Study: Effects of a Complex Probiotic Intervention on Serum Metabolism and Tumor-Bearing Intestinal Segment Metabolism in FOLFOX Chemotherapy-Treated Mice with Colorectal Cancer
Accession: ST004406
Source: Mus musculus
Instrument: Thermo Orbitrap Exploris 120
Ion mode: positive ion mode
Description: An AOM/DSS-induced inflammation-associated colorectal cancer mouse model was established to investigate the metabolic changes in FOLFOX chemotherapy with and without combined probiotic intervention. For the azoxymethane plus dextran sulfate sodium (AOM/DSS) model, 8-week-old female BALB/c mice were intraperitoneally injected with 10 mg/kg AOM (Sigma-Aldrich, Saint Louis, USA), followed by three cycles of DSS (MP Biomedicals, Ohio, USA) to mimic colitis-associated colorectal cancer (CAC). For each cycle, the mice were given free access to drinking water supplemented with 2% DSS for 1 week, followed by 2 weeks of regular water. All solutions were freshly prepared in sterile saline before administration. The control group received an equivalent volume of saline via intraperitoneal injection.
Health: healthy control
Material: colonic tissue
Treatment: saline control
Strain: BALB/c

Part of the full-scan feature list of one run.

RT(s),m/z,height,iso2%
95,244.190,2.8e5,-
95,219.076,2.5e5,-
96,225.090,2.1e6,-
96,833.650,1.8e6,-
96,835.665,1.8e6,22
96,312.130,1.7e6,-
96,849.624,1.4e6,-
96,90.410,1.1e6,-
96,182.048,6.6e5,-
96,90.521,5.4e5,-
96,180.088,5.2e5,-
96,452.313,4.8e5,-
96,823.606,3.4e5,-
96,186.112,3.3e5,-
96,797.587,3.0e5,-
96,70.065,2.4e5,-
96,136.062,1.3e6,-
96,78.175,9.8e5,-
96,90.297,7.1e5,-
96,400.369,5.8e5,-
96,163.050,5.7e5,-
96,113.071,3.5e5,-
96,847.608,2.8e5,-
96,154.097,2.7e5,-
96,721.557,2.5e5,-
97,799.668,1.4e6,-
97,81.290,1.2e6,-
97,384.310,5.8e5,-
97,394.295,4.7e5,-
97,286.089,3.6e5,-
97,831.632,3.3e5,-
97,303.172,2.9e5,-
97,81.619,2.5e5,-
97,89.962,2.3e5,-
98,787.666,3.5e6,13
98,707.593,2.3e6,-
98,108.055,1.6e6,-
98,464.386,1.4e6,-
98,112.050,9.5e5,-
98,75.100,7.6e5,-
98,396.311,7.2e5,-
98,431.274,5.9e5,-
98,335.127,5.4e5,-
98,590.454,5.4e5,-
98,797.655,5.1e5,-
98,358.295,4.5e5,-
98,380.185,3.8e5,-
98,78.510,3.6e5,-
98,227.113,2.7e5,-
98,580.360,2.6e5,-
98,460.356,2.6e5,-
98,302.063,2.5e5,-
98,87.295,2.4e5,-
98,902.678,2.2e5,-
98,769.560,1.5e6,-
98,781.622,1.1e6,-
98,118.032,7.0e5,-
98,543.316,5.1e5,-
98,779.606,4.6e5,-
98,418.316,3.8e5,-
98,88.050,3.6e5,-
98,771.640,3.6e5,-
98,184.003,3.1e5,-
98,381.311,2.3e5,-
98,462.370,2.2e5,-
99,298.114,2.1e6,-
99,754.590,8.4e5,-
99,102.091,6.7e5,-
99,84.181,4.8e5,-
99,337.237,4.5e5,-
99,795.574,3.7e5,-
99,773.654,3.5e5,-
99,382.295,2.5e5,-
99,226.089,2.5e5,-
99,281.098,2.4e5,-
99,99.091,2.4e5,-
99,329.182,2.3e5,-
100,370.294,1.4e6,-
100,77.951,1.2e6,-
100,81.066,1.2e6,-
100,115.086,1.1e6,-
100,392.279,1.0e6,-
100,720.590,7.5e5,-
100,158.012,5.7e5,-
100,482.368,4.8e5,-
100,259.103,3.3e5,-
100,830.619,3.1e5,-
100,84.405,2.9e5,-
100,181.028,3.2e6,-
100,562.422,1.1e6,-
100,205.060,7.8e5,-
100,436.355,7.3e5,-
100,703.424,5.9e5,-
100,755.606,4.5e5,-
101,81.290,2.7e6,-
101,264.107,2.4e6,-
101,548.407,1.7e6,-
101,753.589,1.7e6,-
101,745.621,1.2e6,-
101,81.401,1.1e6,-
101,751.574,9.9e5,-
101,743.606,8.0e5,-
101,167.048,7.5e5,-
101,132.102,7.0e5,-
101,1109.844,6.6e5,-
101,770.564,6.5e5,-
101,522.391,6.1e5,-
101,166.051,5.8e5,-
101,732.544,4.8e5,-
101,356.279,4.4e5,-
101,104.992,4.3e5,-
101,1131.824,3.8e5,-
101,763.601,3.5e5,-
101,678.557,3.2e5,-
101,739.572,2.8e5,-
101,81.513,2.3e5,-
101,1079.351,2.3e5,-
102,78.398,2.6e6,-
102,704.512,2.3e6,-
102,739.513,1.1e6,-
102,536.405,8.8e5,-
102,767.543,7.6e5,-
102,379.295,7.5e5,-
102,81.178,6.6e5,-
102,80.618,6.4e5,-
102,391.777,4.5e5,-
102,560.405,4.0e5,-
102,546.391,3.5e5,-
102,874.643,3.4e5,-
102,704.058,3.1e5,-
102,496.420,3.0e5,-
102,582.374,2.9e5,-
102,687.407,2.4e5,-
102,534.392,2.1e6,-
102,723.543,1.5e6,-
102,714.560,1.5e6,-
102,715.574,1.2e6,-
102,183.061,9.3e5,-
102,329.149,9.3e5,-
102,142.035,8.1e5,-
102,1065.847,7.1e5,-
102,1067.351,4.9e5,-
102,368.279,4.8e5,-
102,82.393,4.5e5,-
102,233.059,4.4e5,-
102,729.073,3.4e5,-
102,182.032,3.3e5,-
102,206.077,3.1e5,-
102,80.729,3.0e5,-
102,79.733,2.6e5,-
102,176.018,2.6e5,-
102,98.975,2.6e5,-
102,1077.340,2.5e5,-
102,446.340,2.5e5,-
102,222.054,2.4e5,-
103,184.073,3.7e6,-
103,722.545,1.1e6,-
103,199.001,8.4e5,-
103,383.788,6.2e5,-
103,590.319,6.2e5,-
103,175.895,5.4e5,-
103,574.380,5.2e5,-
103,199.999,5.1e5,-
103,716.062,4.6e5,-
103,726.056,4.2e5,-
103,542.358,3.2e5,-
103,152.056,3.1e5,-
104,77.951,2.8e6,-
104,532.375,1.4e6,-
104,504.380,8.6e5,-
104,740.522,6.3e5,-
104,606.292,5.0e5,-
104,371.265,4.5e5,-
104,711.542,4.4e5,-
104,988.653,3.5e5,-
104,176.146,2.4e5,-
104,410.290,2.3e5,-
104,87.044,3.3e6,-
104,140.002,2.6e6,-
104,582.293,1.7e6,-
104,1182.909,1.6e6,35
104,530.358,1.2e6,-
104,518.360,9.4e5,-
104,76.618,8.5e5,-
104,148.042,6.4e5,-
104,154.167,5.2e5,-
104,634.479,5.1e5,-
104,687.541,4.8e5,-
104,516.342,4.5e5,-
104,200.996,4.1e5,-
104,468.353,3.7e5,-
104,76.730,3.3e5,-
104,118.086,3.1e5,-
104,727.514,3.0e5,-
104,265.111,2.7e5,-
104,129.065,2.5e5,-
105,88.112,3.8e6,-
105,528.341,2.3e6,-
105,566.322,1.7e6,-
105,1166.881,1.5e6,73
105,344.279,1.5e6,-
105,1049.691,1.1e6,-
105,1051.705,6.9e5,-
105,1011.716,5.7e5,-
105,130.159,4.1e5,-
105,1073.692,3.6e5,-
105,1087.669,3.5e5,-
105,120.085,2.4e5,-
106,985.701,3.3e6,30
106,178.133,3.2e6,-
106,1023.676,2.6e6,-
106,1007.644,1.5e6,-
106,1009.656,1.0e6,-
106,1047.673,9.4e5,-
106,148.075,8.4e5,-
106,526.397,8.2e5,-
106,1027.705,8.1e5,-
106,75.061,7.8e5,-
106,514.327,3.9e5,-
106,1065.684,3.6e5,-
106,510.295,2.9e5,-
106,969.665,1.5e6,-
106,971.681,1.5e6,-
106,673.529,1.2e6,-
106,957.667,9.1e5,-
106,620.463,7.1e5,-
106,953.634,6.2e5,-
106,632.466,5.2e5,-
106,886.617,5.0e5,-
106,309.090,4.4e5,-
106,584.309,4.1e5,-
106,342.263,4.1e5,-
106,174.148,3.4e5,-
106,75.172,2.5e5,-
106,181.133,2.3e5,-
107,594.449,3.2e6,-
107,530.324,1.8e6,-
107,831.693,1.7e6,-
107,528.308,1.6e6,-
107,627.533,1.0e6,-
107,628.434,8.3e5,-
107,887.563,7.2e5,-
107,955.648,6.7e5,-
107,626.418,6.7e5,-
107,661.526,6.6e5,-
107,476.313,6.6e5,-
107,951.615,4.6e5,-
107,106.632,4.6e5,-
107,647.512,4.5e5,-
107,1085.783,4.2e5,-
107,546.303,3.9e5,-
107,537.402,3.3e5,-
107,116.078,2.5e5,-
107,125.000,2.2e5,-
108,602.417,3.2e6,-
108,1001.690,3.2e6,-
108,542.323,2.2e6,-
108,999.674,1.9e6,-
108,481.311,1.8e6,-
108,707.436,1.2e6,-
108,941.635,1.1e6,-
108,981.627,8.5e5,-
108,829.677,8.1e5,-
108,120.087,7.0e5,-
108,1057.753,6.5e5,-
108,512.378,6.5e5,-
108,989.598,4.9e5,-
108,72.081,4.5e5,-
108,1005.629,4.1e5,-
108,112.050,3.4e6,-
108,975.675,2.9e6,18
108,228.097,9.3e5,-
108,1029.721,8.5e5,-
108,558.294,7.2e5,-
108,965.594,6.5e5,-
108,590.418,5.9e5,-
108,558.322,4.9e5,-
108,103.069,3.8e5,-
109,249.126,3.1e6,-
109,566.417,2.9e6,-
109,925.602,1.9e6,-
109,598.386,1.6e6,-
109,915.618,1.3e6,-
109,533.325,1.0e6,-
109,596.370,9.5e5,-
109,1015.708,6.7e5,-
109,505.310,4.3e5,-
109,184.078,3.4e5,-
110,934.633,1.6e6,-
110,745.585,1.5e6,-
110,957.623,1.2e6,-
110,889.604,1.2e6,-
110,570.419,8.0e5,-
110,420.287,7.3e5,-
110,100.179,6.3e5,-
110,1013.692,5.9e5,-
110,474.295,5.8e5,-
110,500.253,5.0e5,-
110,923.583,3.8e5,-
110,606.483,3.6e5,-
110,899.587,3.8e6,-
110,836.542,3.6e6,-
110,564.402,2.6e6,-
110,985.658,2.3e6,-
110,840.575,1.3e6,-
110,362.113,1.3e6,-
110,492.308,1.2e6,-
110,562.386,1.2e6,-
110,747.601,1.0e6,-
110,484.279,8.2e5,-
110,97.288,7.9e5,-
110,588.343,6.8e5,-
110,897.568,6.3e5,-
110,534.893,4.9e5,-
110,109.575,4.9e5,-
110,266.284,3.6e5,-
111,566.452,3.9e6,-
111,590.454,3.5e6,-
111,717.553,3.3e6,-
111,578.452,2.1e6,-
111,492.367,1.3e6,-
111,983.641,1.1e6,-
111,973.659,9.0e5,-
111,560.368,9.0e5,-
111,79.953,6.4e5,-
111,602.349,6.3e5,-
111,982.631,6.0e5,-
111,479.296,4.9e5,-
111,494.383,4.9e5,-
111,128.143,4.0e5,-
112,582.424,3.2e6,-
112,631.122,2.4e6,-
112,1073.749,2.1e6,35
112,1071.733,1.8e6,-
112,878.571,1.5e6,-
112,1067.701,1.3e6,-
112,1069.716,1.2e6,-
112,880.588,9.9e5,-
112,1061.746,6.3e5,-
112,592.935,5.8e5,-
112,80.177,4.8e5,-
112,576.435,4.5e5,-
112,490.292,3.6e5,-
112,464.335,2.8e6,-
112,1033.716,2.7e6,-
112,470.383,2.3e6,-
112,534.355,1.9e6,-
112,947.645,1.7e6,-
112,788.544,1.6e6,-
112,535.355,1.1e6,-
112,131.094,1.0e6,-
112,614.444,1.0e6,-
112,116.415,8.8e5,-
112,472.399,7.8e5,-
112,586.328,6.6e5,-
112,116.192,6.4e5,-
112,227.139,5.6e5,-
112,552.437,5.2e5,-
112,131.345,3.6e5,-
113,933.628,3.3e6,-
113,562.422,2.8e6,-
113,353.232,2.4e6,-
113,1041.684,1.5e6,-
113,532.337,1.1e6,-
113,732.394,9.9e5,-
113,556.906,8.4e5,-
113,556.403,6.6e5,-
114,466.352,2.1e6,-
114,554.360,1.8e6,-
114,468.368,1.3e6,-
114,548.313,9.6e5,-
114,506.324,3.3e6,-
114,559.150,2.3e6,-
114,764.420,2.2e6,-
114,1031.740,1.6e6,-
114,138.043,1.4e6,-
114,558.296,1.1e6,-
114,237.123,7.1e5,-
114,124.335,4.4e5,-
115,110.186,3.2e6,-
115,554.392,2.8e6,-
115,124.086,2.0e6,-
115,110.298,1.5e6,-
115,1029.723,1.5e6,-
115,1013.653,1.3e6,-
115,124.210,1.1e6,-
115,999.634,7.1e5,-
116,111.524,1.2e6,-
116,125.575,1.1e6,-
116,127.095,9.2e5,-
116,786.401,8.8e5,-
116,504.306,3.8e6,-
116,1001.694,3.3e6,-
116,963.635,2.7e6,-
116,516.306,2.6e6,-
116,532.279,2.1e6,-
116,509.329,1.4e6,-
116,430.352,1.1e6,-
116,341.305,6.3e5,-
116,153.040,4.7e5,-
